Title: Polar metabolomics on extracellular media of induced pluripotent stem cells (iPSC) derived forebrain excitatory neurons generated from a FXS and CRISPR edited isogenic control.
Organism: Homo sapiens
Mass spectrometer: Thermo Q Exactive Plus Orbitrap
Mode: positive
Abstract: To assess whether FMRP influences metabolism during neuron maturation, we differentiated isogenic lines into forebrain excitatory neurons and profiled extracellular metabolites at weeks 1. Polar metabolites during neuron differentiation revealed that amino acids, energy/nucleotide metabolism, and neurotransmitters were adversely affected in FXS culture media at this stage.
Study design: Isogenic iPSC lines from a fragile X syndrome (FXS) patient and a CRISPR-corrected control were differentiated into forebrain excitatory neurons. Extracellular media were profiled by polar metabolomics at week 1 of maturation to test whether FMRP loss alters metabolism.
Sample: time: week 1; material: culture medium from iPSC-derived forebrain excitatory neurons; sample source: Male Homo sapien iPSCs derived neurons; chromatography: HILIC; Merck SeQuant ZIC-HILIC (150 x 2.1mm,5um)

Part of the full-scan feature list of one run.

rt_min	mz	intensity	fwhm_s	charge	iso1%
8.75	274.088	5.0e4	10	-	-
8.75	404.062	5.0e4	13	-	-
8.75	376.051	4.1e4	13	-	-
8.75	466.045	4.0e4	12	-	-
8.75	354.082	3.9e4	10	-	-
8.75	601.135	3.6e4	19	-	-
8.75	487.098	3.6e4	7	-	-
8.75	130.069	3.5e4	7	-	-
8.75	146.060	3.4e4	71	-	-
8.77	153.077	4.2e5	13	-	-
8.77	76.040	1.5e5	17	-	-
8.77	135.067	1.4e5	13	-	-
8.77	361.101	1.4e5	16	-	-
8.77	198.088	1.3e5	13	-	-
8.77	260.055	1.2e5	17	-	-
8.77	118.082	1.1e5	23	-	-
8.77	360.086	8.1e4	14	-	-
8.77	338.104	8.1e4	12	-	-
8.77	461.138	8.1e4	17	-	-
8.77	283.089	7.0e4	14	-	-
8.77	288.192	6.4e4	49	-	-
8.77	411.128	6.1e4	13	-	-
8.77	140.986	5.6e4	16	-	-
8.77	339.107	5.1e4	13	-	-
8.77	140.107	5.0e4	54	-	-
8.77	165.139	4.7e4	84	-	-
8.77	180.138	4.1e4	14	-	-
8.77	312.047	3.5e4	10	-	-
8.77	119.093	2.9e4	28	-	-
8.80	156.042	2.4e5	55	-	-
8.80	148.060	1.5e5	10	-	-
8.80	88.058	1.1e5	13	-	-
8.80	358.113	9.7e4	14	-	-
8.80	656.252	5.6e4	16	-	-
8.80	100.040	5.1e4	94	-	-
8.80	196.039	5.0e4	25	-	-
8.80	341.016	4.7e4	17	-	-
8.80	305.070	4.5e4	25	-	-
8.80	175.144	4.0e4	30	-	-
8.82	287.028	5.0e4	17	-	-
8.82	427.154	2.9e4	10	-	-
8.85	263.146	1.6e5	106	-	-
8.85	277.038	1.6e5	19	-	-
8.85	110.068	1.1e5	20	-	-
8.85	198.085	1.0e5	9	-	-
8.85	156.089	8.2e4	25	-	-
8.85	154.053	4.2e4	42	-	-
8.85	133.097	3.6e4	16	-	-
8.85	115.050	3.5e4	78	-	-
8.85	119.049	3.3e4	26	-	-
8.87	139.123	3.9e5	78	-	-
8.87	265.154	5.7e4	19	-	-
8.87	249.054	5.0e4	9	-	-
8.87	195.088	4.8e4	70	-	-
8.87	214.012	4.4e4	9	-	-
8.87	170.065	4.0e4	16	-	-
8.89	159.076	3.3e5	15	-	-
8.89	225.016	6.8e4	17	-	-
8.89	168.012	6.7e4	16	-	-
8.89	169.046	5.4e4	28	-	-
8.89	183.989	5.2e4	17	-	-
8.89	180.077	5.2e4	91	-	-
8.89	269.211	4.0e4	25	-	-
8.89	227.102	3.8e4	33	-	-
8.89	107.049	3.5e4	33	-	-
8.89	101.060	3.4e4	12	-	-
8.89	122.060	3.2e4	26	-	-
8.92	155.154	1.1e5	10	-	-
8.92	266.087	6.3e4	10	-	-
8.92	226.082	4.3e4	13	-	-
8.92	209.038	4.1e4	12	-	-
8.92	166.123	3.6e4	22	-	-
8.94	176.103	2.4e5	13	-	-
8.94	470.143	3.6e4	19	-	-
8.94	321.048	3.1e4	10	-	-
8.94	175.098	2.8e4	26	-	-
8.97	118.083	9.5e4	15	-	-
8.97	156.097	9.0e4	12	-	-
8.97	137.071	5.1e4	74	-	-
8.97	118.074	4.3e4	7	-	-
8.97	199.015	4.0e4	52	-	-
8.97	156.981	3.7e4	38	-	-
8.99	203.223	1.7e5	96	-	-
8.99	146.165	1.1e5	94	-	-
8.99	222.112	9.0e4	110	-	-
8.99	189.994	5.7e4	15	-	-
8.99	236.164	3.9e4	35	-	-
8.99	138.058	3.8e4	13	-	-
8.99	89.060	3.1e4	41	-	-
8.99	105.070	2.8e4	25	-	-
9.02	179.154	2.1e5	54	-	-
9.02	300.645	5.4e4	64	-	-
9.02	205.971	4.7e4	12	-	-
9.02	182.023	4.4e4	15	-	-
9.02	187.108	4.4e4	12	-	-
9.02	171.138	3.6e4	107	-	-
9.02	198.124	3.1e4	25	-	-
9.02	135.092	3.1e4	32	-	-
9.02	221.074	3.1e4	38	-	-
9.02	150.091	3.1e4	10	-	-
9.02	121.065	2.7e4	15	-	-
9.02	130.162	2.3e4	13	-	-
9.04	114.092	3.5e5	132	-	-
9.04	124.041	1.3e5	16	-	-
9.04	148.133	1.1e5	13	-	-
9.04	118.082	9.6e4	36	-	-
9.04	120.972	5.6e4	25	-	-
9.04	215.158	3.6e4	47	-	-
9.04	137.107	3.5e4	17	-	-
9.04	126.103	3.2e4	33	-	-
9.06	251.989	7.7e4	31	-	-
9.06	212.104	7.4e4	19	-	-
9.06	108.056	5.2e4	91	-	-
9.06	149.082	4.9e4	78	-	-
9.06	183.113	3.7e4	74	-	-
9.06	181.031	3.6e4	19	-	-
9.06	179.093	3.3e4	15	-	-
9.06	83.062	2.6e4	10	-	-
9.06	188.071	2.4e4	7	-	-
9.09	120.081	3.1e5	108	-	-
9.09	144.928	5.3e4	22	-	-
9.09	140.021	4.3e4	41	-	-
9.09	134.081	3.7e4	20	-	-
9.09	200.066	3.0e4	9	-	-
9.09	165.071	2.6e4	13	-	-
9.09	95.086	2.0e4	12	-	-
9.11	260.076	6.5e4	16	-	-
9.11	218.039	6.5e4	25	-	-
9.11	219.073	6.1e4	29	-	-
9.11	136.950	5.7e4	25	-	-
9.11	82.066	4.3e4	35	-	-
9.11	171.959	3.9e4	16	-	-
9.11	212.033	3.8e4	23	-	-
9.11	205.086	2.8e4	47	-	-
9.11	238.180	2.8e4	12	-	-
9.11	135.081	2.5e4	13	-	-
9.14	111.075	4.7e5	22	-	-
9.14	278.087	2.5e5	13	-	-
9.14	318.079	8.4e4	13	-	-
9.14	340.061	6.6e4	13	-	-
9.14	165.068	4.3e4	44	-	-
9.14	235.050	3.6e4	20	-	-
9.14	167.093	2.9e4	16	-	-
9.14	118.123	2.6e4	19	-	-
9.16	161.096	8.4e4	67	-	-
9.16	287.017	5.3e4	113	-	-
9.16	234.016	4.8e4	25	-	-
9.16	108.081	3.4e4	25	-	-
9.16	142.052	2.8e4	10	-	-
9.16	211.108	2.5e4	15	-	-
9.16	121.084	2.5e4	17	-	-
9.19	106.050	1.7e5	31	-	-
9.19	137.984	8.9e4	26	-	-
9.19	195.974	4.9e4	22	-	-
9.19	185.092	3.1e4	16	-	-
9.21	128.954	4.0e5	28	-	-
9.21	146.027	1.9e5	23	-	-
9.21	162.929	5.4e4	22	-	-
9.21	155.982	5.4e4	28	-	-
9.21	115.095	3.1e4	26	-	-
9.21	178.098	2.9e4	6	-	-
9.21	179.118	2.7e4	17	-	-
9.23	100.112	3.6e5	17	-	-
9.23	235.996	7.6e4	12	-	-
9.23	186.944	7.4e4	22	-	-
9.23	202.922	7.2e4	23	-	-
9.23	96.958	6.4e4	26	-	-
9.23	298.052	6.1e4	19	-	-
9.23	197.008	6.0e4	28	-	-
9.23	114.128	5.3e4	49	-	-
9.23	157.028	4.2e4	32	-	-
9.23	269.211	3.9e4	49	-	-
9.23	289.976	3.5e4	20	-	-
9.23	279.101	3.2e4	26	-	-
9.23	116.002	3.0e4	9	-	-
9.26	192.032	3.6e5	19	1	9
9.26	122.007	8.4e4	29	-	-
9.26	143.049	3.2e4	28	-	-
9.26	288.979	3.2e4	12	-	-
9.26	103.055	2.8e4	9	-	-
9.26	175.144	2.7e4	10	-	-
9.26	200.201	2.0e4	10	-	-
9.28	193.122	4.2e4	57	-	-
9.28	215.094	3.4e4	25	-	-
9.28	171.077	3.0e4	19	-	-
9.28	150.027	3.0e4	16	-	-
9.28	194.129	2.7e4	6	-	-
9.31	272.185	3.7e4	28	-	-
9.31	164.093	3.2e4	12	-	-
9.33	124.041	1.4e5	23	-	-
9.33	416.127	1.3e5	10	-	-
9.33	134.118	3.8e4	49	-	-
9.33	438.109	3.8e4	9	-	-
9.33	218.113	3.7e4	10	-	-
9.33	113.035	2.8e4	23	-	-
9.36	394.145	4.5e5	13	1	18
9.36	260.983	4.5e4	9	-	-
9.36	220.007	3.9e4	10	-	-
9.36	168.113	3.7e4	15	-	-
9.36	105.070	3.6e4	15	-	-
